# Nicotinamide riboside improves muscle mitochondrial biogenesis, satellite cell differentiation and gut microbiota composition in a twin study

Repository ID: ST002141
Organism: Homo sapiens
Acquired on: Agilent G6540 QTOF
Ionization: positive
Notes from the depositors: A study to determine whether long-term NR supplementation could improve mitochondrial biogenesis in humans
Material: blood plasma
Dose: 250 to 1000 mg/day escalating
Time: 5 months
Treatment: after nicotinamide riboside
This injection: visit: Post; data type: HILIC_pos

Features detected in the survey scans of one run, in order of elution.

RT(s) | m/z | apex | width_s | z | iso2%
196 | 162.126 | 5.9e2 | 13 | - | -
196 | 193.141 | 5.2e2 | 12 | - | -
196 | 200.130 | 4.9e2 | 6 | - | -
196 | 266.152 | 1.2e3 | 3 | - | -
196 | 701.410 | 1.1e3 | 4 | - | -
196 | 230.187 | 9.8e2 | 3 | - | -
196 | 392.292 | 3.9e2 | 2 | - | -
197 | 376.298 | 1.2e3 | 3 | - | -
197 | 610.719 | 1.0e3 | 2 | - | -
197 | 422.301 | 9.4e2 | 4 | - | -
197 | 778.638 | 7.1e2 | 2 | - | -
197 | 239.148 | 5.6e2 | 3 | - | -
197 | 948.562 | 5.4e2 | 4 | - | -
197 | 265.131 | 4.8e2 | 8 | - | -
197 | 1030.522 | 3.7e2 | 2 | - | -
197 | 189.052 | 1.0e3 | 4 | - | -
197 | 183.006 | 8.0e2 | 4 | - | -
197 | 575.492 | 7.1e2 | 10 | 1 | -
197 | 543.733 | 5.8e2 | 7 | - | -
198 | 385.271 | 1.3e3 | 8 | - | -
198 | 1386.337 | 1.2e3 | 6 | - | -
198 | 561.374 | 7.9e2 | 8 | - | -
198 | 1550.257 | 7.5e2 | 6 | - | -
198 | 462.765 | 6.5e2 | 6 | - | -
198 | 714.649 | 6.4e2 | 7 | - | -
198 | 213.197 | 4.0e2 | 4 | - | -
199 | 460.767 | 2.1e3 | 7 | - | -
199 | 1130.456 | 2.1e3 | 7 | 1 | -
199 | 1468.298 | 2.1e3 | 6 | - | -
199 | 1302.374 | 1.5e3 | 6 | 1 | 24
199 | 429.297 | 1.5e3 | 9 | - | -
199 | 533.343 | 9.4e2 | 7 | - | -
199 | 1005.515 | 8.9e2 | 6 | 1 | -
199 | 1257.401 | 8.8e2 | 5 | 1 | -
199 | 1173.438 | 7.7e2 | 6 | - | -
199 | 1467.300 | 7.5e2 | 5 | - | -
199 | 577.369 | 6.8e2 | 7 | 1 | -
199 | 635.410 | 5.6e2 | 9 | - | -
199 | 836.590 | 5.4e2 | 6 | - | -
199 | 372.258 | 4.6e2 | 7 | - | -
199 | 1424.313 | 4.0e2 | 4 | 1 | -
199 | 474.322 | 3.6e2 | 4 | - | -
199 | 1090.969 | 3.6e2 | 2 | - | -
199 | 1214.418 | 1.7e3 | 7 | 1 | -
199 | 1298.376 | 1.6e3 | 6 | - | -
199 | 1382.339 | 1.2e3 | 7 | 1 | -
199 | 882.570 | 1.0e3 | 6 | - | -
199 | 1050.491 | 1.0e3 | 7 | - | -
199 | 1342.361 | 8.9e2 | 6 | 1 | 47
199 | 1596.236 | 7.6e2 | 4 | - | -
199 | 921.551 | 7.4e2 | 6 | 1 | -
199 | 126.923 | 5.6e2 | 4 | - | -
199 | 1092.466 | 5.3e2 | 5 | - | -
199 | 1052.487 | 5.0e2 | 5 | - | -
199 | 1593.236 | 4.5e2 | 5 | 1 | -
199 | 920.555 | 4.4e2 | 5 | - | -
199 | 1172.432 | 4.2e2 | 6 | - | -
199 | 1472.296 | 4.1e2 | 5 | - | -
200 | 415.281 | 2.3e3 | 7 | - | -
200 | 1552.259 | 1.6e3 | 5 | 1 | 60
200 | 1047.497 | 1.2e3 | 6 | - | -
200 | 546.726 | 9.9e2 | 7 | - | -
200 | 1089.473 | 9.2e2 | 6 | 1 | -
200 | 489.318 | 8.9e2 | 9 | 1 | -
200 | 504.334 | 6.1e2 | 4 | - | -
200 | 373.257 | 4.8e2 | 8 | - | -
200 | 1387.343 | 4.8e2 | 6 | 1 | -
200 | 227.154 | 4.8e2 | 2 | - | -
200 | 1509.277 | 4.6e2 | 4 | 1 | -
200 | 1300.371 | 2.1e3 | 6 | 1 | -
200 | 374.808 | 1.9e3 | 7 | - | -
200 | 473.322 | 1.4e3 | 8 | - | -
200 | 1218.415 | 1.4e3 | 6 | 1 | 25
200 | 966.531 | 1.2e3 | 7 | - | -
200 | 591.385 | 1.0e3 | 7 | 1 | -
200 | 1469.299 | 8.9e2 | 6 | 1 | -
200 | 879.575 | 8.8e2 | 6 | - | -
200 | 1258.898 | 6.9e2 | 4 | 2 | -
200 | 233.078 | 6.7e2 | 9 | - | -
200 | 1551.255 | 6.0e2 | 6 | - | -
200 | 797.612 | 5.4e2 | 6 | - | -
200 | 711.655 | 4.2e2 | 6 | - | -
200 | 1552.759 | 4.2e2 | 4 | - | -
200 | 605.403 | 4.0e2 | 7 | - | -
200 | 1006.017 | 3.6e2 | 4 | - | -
201 | 1384.337 | 1.9e3 | 6 | 1 | -
201 | 547.359 | 1.5e3 | 8 | 1 | 20
201 | 445.291 | 1.1e3 | 7 | 1 | -
201 | 517.348 | 1.0e3 | 9 | - | -
201 | 1131.452 | 9.0e2 | 6 | - | -
201 | 1174.434 | 8.9e2 | 5 | 1 | -
201 | 376.806 | 8.3e2 | 7 | - | -
201 | 1341.360 | 8.2e2 | 6 | - | -
201 | 294.843 | 7.1e2 | 6 | - | -
201 | 1007.505 | 6.8e2 | 5 | - | -
201 | 1088.474 | 4.9e2 | 4 | - | -
201 | 621.392 | 4.9e2 | 6 | - | -
201 | 1342.851 | 4.4e2 | 6 | - | -
202 | 628.689 | 1.9e3 | 7 | - | -
202 | 503.333 | 1.9e3 | 9 | - | -
